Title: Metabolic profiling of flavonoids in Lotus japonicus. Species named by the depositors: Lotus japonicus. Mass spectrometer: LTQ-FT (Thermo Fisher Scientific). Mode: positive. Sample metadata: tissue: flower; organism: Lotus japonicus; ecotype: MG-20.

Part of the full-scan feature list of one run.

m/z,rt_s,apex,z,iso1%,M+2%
467.111,2252,7.3e4,-,-,-
303.050,2252,7.1e4,1,17,-
716.102,2252,4.4e4,-,-,-
359.131,2252,2.0e4,-,-,-
929.198,2253,9.3e4,1,49,-
354.176,2253,5.8e4,-,-,-
235.180,2253,1.9e4,-,-,-
488.088,2254,3.0e4,-,-,-
503.058,2254,2.6e4,-,-,-
609.218,2255,1.0e5,-,-,-
814.967,2255,1.7e4,-,-,-
376.038,2255,8.4e4,-,-,-
303.050,2255,4.8e4,-,-,-
818.982,2255,4.2e4,-,-,-
823.226,2255,1.8e4,-,-,-
951.151,2256,4.2e4,-,-,-
1180.218,2256,3.6e4,1,74,-
475.591,2256,3.2e4,1,17,-
266.232,2256,3.2e4,-,-,-
993.107,2256,3.0e4,1,96,-
717.127,2256,2.9e4,-,-,-
1413.771,2256,2.0e4,-,-,-
260.114,2257,7.2e4,-,-,-
271.188,2257,2.3e4,-,-,-
816.963,2258,3.1e4,-,-,-
949.676,2258,1.8e4,-,-,-
1125.651,2259,6.6e4,-,-,-
717.631,2259,1.8e4,-,-,-
1412.769,2259,2.7e4,-,-,-
985.123,2259,1.7e4,-,-,-
1125.648,2262,6.6e4,-,-,-
303.050,2265,6.3e4,-,-,-
420.634,2265,2.4e4,2,79,-
380.033,2266,8.7e4,-,-,-
1180.721,2266,4.1e4,-,-,-
864.261,2266,3.7e4,-,-,-
948.641,2267,5.4e4,-,-,-
420.639,2267,4.8e4,-,-,-
433.113,2267,2.6e4,-,-,-
1448.216,2268,1.8e4,-,-,-
863.258,2269,6.4e4,-,-,-
1412.266,2270,1.7e4,1,109,-
814.966,2271,3.7e4,-,-,-
475.591,2271,2.8e4,-,-,-
266.232,2271,2.4e4,-,-,-
995.107,2271,2.2e4,-,-,-
1073.376,2272,3.8e4,1,84,27
271.188,2272,3.3e4,-,-,-
484.076,2272,2.9e4,-,-,-
1447.212,2272,2.1e4,-,-,-
667.297,2273,4.6e4,1,36,-
1042.465,2273,2.5e4,-,-,-
260.113,2274,1.8e4,-,-,-
249.206,2275,3.8e4,-,-,-
376.038,2277,7.0e4,-,-,-
266.232,2278,2.9e4,-,-,-
1118.682,2278,1.7e4,-,-,-
249.206,2279,3.4e4,1,14,-
271.188,2279,2.9e4,-,-,-
619.202,2279,2.8e4,1,29,-
654.239,2279,2.0e4,-,-,-
266.232,2280,2.6e4,-,-,-
579.171,2281,2.6e4,-,-,-
610.269,2282,9.2e4,-,-,-
540.947,2282,5.2e4,-,-,-
249.206,2283,3.4e4,-,-,-
260.113,2284,1.8e4,-,-,-
810.395,2285,8.0e4,-,-,-
378.035,2285,6.7e4,-,-,-
271.188,2286,3.0e4,-,-,-
378.035,2288,6.2e4,-,-,-
853.777,2289,2.9e4,-,-,-
249.206,2291,3.7e4,1,19,-
853.276,2292,3.8e4,1,48,-
266.232,2293,3.0e4,-,-,-
271.188,2294,2.8e4,-,-,-
543.183,2294,2.8e4,-,-,-
561.832,2294,2.8e4,-,-,-
249.206,2295,3.7e4,-,-,-
538.228,2295,5.0e4,1,26,-
595.161,2297,1.9e4,-,-,-
810.393,2299,5.9e4,-,-,-
266.232,2299,2.4e4,-,-,-
1139.650,2300,6.2e4,-,-,-
1126.651,2301,3.7e4,-,-,-
341.138,2301,2.7e4,-,-,-
378.035,2302,6.3e4,-,-,-
1140.654,2303,4.6e4,-,-,-
484.239,2303,1.7e4,-,-,-
551.856,2303,3.0e4,-,-,-
266.232,2304,2.8e4,-,-,-
562.334,2305,2.1e4,-,-,-
378.035,2306,6.0e4,-,-,-
249.206,2306,3.5e4,-,-,-
377.038,2306,7.7e4,-,-,-
379.039,2306,3.9e4,-,-,-
250.210,2306,3.6e4,-,-,-
540.611,2306,3.2e4,-,-,-
266.232,2309,3.1e4,-,-,-
828.292,2310,2.2e4,1,42,-
793.255,2310,2.6e4,1,37,-
376.038,2311,7.4e4,-,-,-
965.196,2311,2.2e4,-,-,-
260.113,2313,1.6e4,-,-,-
1011.149,2314,4.9e4,1,56,17
737.649,2314,2.8e4,2,94,-
884.282,2314,1.8e4,-,-,-
737.150,2315,7.5e4,1,35,-
239.559,2315,9.5e4,2,21,-
378.035,2315,7.2e4,-,-,-
271.188,2315,2.7e4,-,-,-
976.203,2315,2.7e4,2,87,-
517.074,2315,2.0e4,-,-,-
995.185,2315,1.9e4,1,47,-
974.256,2316,5.8e4,1,45,13
1019.143,2316,3.3e4,1,67,51
498.092,2316,2.3e4,2,46,-
977.206,2316,1.6e4,-,-,-
249.206,2317,3.9e4,-,-,-
489.606,2317,3.7e4,2,43,-
502.104,2317,3.4e4,-,-,-
1087.391,2317,3.2e4,1,66,-
1141.657,2317,1.7e4,-,-,-
437.144,2318,2.0e4,-,-,-
635.254,2319,5.0e4,-,-,-
815.992,2319,2.0e4,-,-,-
266.232,2320,2.7e4,-,-,-
812.990,2320,2.4e4,-,-,-
1139.609,2320,4.4e4,-,-,-
271.188,2321,3.2e4,-,-,-
1101.655,2321,2.2e4,-,-,-
636.258,2321,1.9e4,-,-,-
380.032,2322,2.5e4,-,-,-
850.276,2322,2.1e4,-,-,-
810.392,2322,6.7e4,-,-,-
277.141,2322,2.1e4,-,-,-
333.649,2323,4.7e4,2,48,-
333.646,2323,2.1e4,2,35,-
1107.295,2324,1.9e4,1,57,-
1126.641,2324,4.7e4,-,-,-
689.279,2324,1.0e5,1,37,13
380.032,2325,2.2e4,-,-,-
739.255,2326,3.7e4,1,48,-
294.595,2326,3.5e4,-,-,-
631.192,2327,2.4e4,-,-,-
731.207,2327,1.9e4,-,-,-
559.181,2327,6.6e4,-,-,-
1215.475,2327,1.9e4,1,72,-
1230.423,2328,4.7e4,1,54,-
645.158,2328,4.1e4,1,34,-
312.112,2328,1.6e4,-,-,-
611.291,2329,2.7e4,-,-,-
312.115,2329,3.5e4,2,32,-
380.032,2329,2.4e4,-,-,-
560.184,2329,1.9e4,-,-,-
925.208,2329,1.8e4,-,-,-
314.592,2329,1.6e4,-,-,-
579.173,2330,3.6e4,-,-,-
1114.014,2330,2.1e4,-,-,-
294.596,2330,4.8e4,2,28,-
1235.379,2330,3.0e4,1,61,-
941.179,2330,2.6e4,1,47,-
896.105,2331,2.5e4,-,-,-
578.150,2331,2.0e4,1,33,-
298.092,2331,1.8e4,-,-,-
281.065,2331,1.7e4,-,-,-
743.166,2332,4.1e4,2,70,-
583.106,2332,4.1e4,-,-,-
591.198,2332,2.8e4,-,-,-
667.286,2332,9.5e4,-,-,-
260.114,2332,8.7e4,-,-,-
720.126,2333,6.0e4,2,68,-
519.207,2333,4.0e4,-,-,-
615.043,2333,3.1e4,-,-,-
536.234,2333,2.7e4,-,-,-
623.037,2333,1.9e4,1,35,-
580.599,2334,4.4e4,-,-,-
895.101,2335,4.9e4,-,-,-
879.129,2335,4.4e4,1,53,-
926.275,2335,2.4e4,-,-,-
271.188,2335,2.3e4,-,-,-
550.849,2335,2.0e4,-,-,-
1239.393,2335,1.6e4,-,-,-
626.240,2335,6.5e4,-,-,-
894.093,2335,3.7e4,-,-,-
599.071,2335,3.5e4,-,-,-
581.102,2335,2.8e4,-,-,-
1103.702,2336,5.7e4,-,-,-
885.146,2336,2.1e4,-,-,-
811.920,2336,3.0e4,-,-,-
1217.412,2337,6.4e4,1,68,30
426.639,2337,1.9e4,2,48,-
1159.188,2337,1.9e4,-,-,-
541.189,2337,4.7e4,-,-,-
376.038,2338,8.3e4,-,-,-
875.258,2338,4.5e4,1,42,-
373.222,2338,2.3e4,-,-,-
580.097,2339,1.1e5,-,-,-
395.204,2339,1.7e4,-,-,-
495.184,2340,3.2e4,-,-,-
